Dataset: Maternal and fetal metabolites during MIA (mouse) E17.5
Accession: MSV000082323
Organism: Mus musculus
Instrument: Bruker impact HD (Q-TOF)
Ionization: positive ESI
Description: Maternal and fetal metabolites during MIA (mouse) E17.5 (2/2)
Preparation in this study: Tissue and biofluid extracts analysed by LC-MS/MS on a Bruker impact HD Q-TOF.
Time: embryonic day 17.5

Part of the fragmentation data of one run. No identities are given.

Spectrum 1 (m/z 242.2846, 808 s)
85.1029, 7 / 86.1030, 5 / 100.0392, 6 / 126.0286, 5 / 143.9702, 4 / 145.9875, 5 / 158.9660, 7 / 172.0887, 5 / 214.1183, 7 / 242.2855, 100

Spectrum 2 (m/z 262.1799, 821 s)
75.9488, 8 / 133.0632, 4 / 134.0200, 6 / 134.0525, 4 / 135.0132, 5 / 135.0607, 5 / 164.1063, 6 / 174.0646, 4 / 180.0836, 7 / 180.9932, 7 / 198.9941, 8 / 200.0811, 6 / 203.1732, 5 / 206.1195, 4 / 216.1235, 5 / 220.8485, 4 / 229.1486, 4 / 239.9954, 4 / 245.1516, 11 / 262.1826, 100

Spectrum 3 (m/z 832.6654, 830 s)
146.9797, 1 / 165.1168, 1 / 168.1100, 1 / 182.9771, 1 / 185.9882, 1 / 203.0507, 1 / 209.0011, 1 / 210.8905, 1 / 216.9197, 1 / 342.8622, 1 / 407.2819, 1 / 433.2651, 1 / 491.2597, 1 / 642.1019, 1 / 647.4888, 1 / 650.4243, 1 / 657.6419, 1 / 762.5074, 1 / 763.4998, 1 / 796.6313, 1 / 808.7996, 1 / 816.9056, 1 / 829.4480, 1 / 830.5785, 6 / 832.6642, 100

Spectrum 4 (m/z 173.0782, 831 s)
147.0045, 4 / 149.9359, 18 / 173.0782, 100

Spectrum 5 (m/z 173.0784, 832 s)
172.0973, 14 / 173.0766, 100 / 173.1043, 5

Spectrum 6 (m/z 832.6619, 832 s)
146.9819, 1 / 184.0719, 1 / 199.0009, 1 / 223.9562, 1 / 415.1821, 1 / 439.2883, 1 / 498.1017, 1 / 532.8864, 1 / 612.6034, 1 / 690.8118, 1 / 815.6528, 1 / 828.4936, 1 / 828.5581, 2 / 829.5531, 1 / 829.7838, 1 / 830.5646, 3 / 832.6637, 100

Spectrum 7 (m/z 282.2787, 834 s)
111.1152, 9 / 128.1448, 14 / 158.0678, 8 / 163.0034, 24 / 165.0134, 7 / 196.8561, 12 / 216.9117, 10 / 223.0919, 11 / 228.9010, 15 / 241.2729, 12 / 253.9081, 10 / 258.0015, 8 / 261.8967, 11 / 279.9032, 14 / 280.2089, 14 / 282.2785, 100

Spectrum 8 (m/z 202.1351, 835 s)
80.9472, 9 / 115.9820, 15 / 120.0561, 58 / 121.0603, 8 / 121.0900, 7 / 123.1194, 8 / 136.0223, 12 / 141.1044, 11 / 149.9778, 10 / 150.9809, 9 / 159.0960, 14 / 162.0410, 13 / 180.9857, 10 / 197.9866, 9 / 202.1367, 100

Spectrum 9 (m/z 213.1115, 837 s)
84.0803, 9 / 96.9251, 5 / 130.0854, 100 / 130.1610, 9 / 132.0724, 6 / 170.2044, 8 / 186.1014, 5 / 213.1130, 59

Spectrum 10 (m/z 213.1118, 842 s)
83.0862, 11 / 130.0858, 86 / 131.0891, 22 / 150.9754, 4 / 154.0874, 7 / 170.1884, 7 / 171.1961, 7 / 177.0496, 7 / 185.1109, 7 / 213.1126, 100

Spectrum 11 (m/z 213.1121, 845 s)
83.0906, 13 / 96.9206, 13 / 97.1023, 15 / 130.0865, 100 / 131.0766, 13 / 170.1929, 9 / 171.1891, 7 / 179.8827, 5 / 190.9616, 10 / 195.1329, 8 / 213.1114, 68

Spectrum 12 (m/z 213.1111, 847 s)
112.1225, 10 / 119.9614, 5 / 130.0861, 100 / 131.0895, 22 / 153.1696, 11 / 169.0752, 6 / 170.1911, 8 / 171.0889, 5 / 213.1114, 75
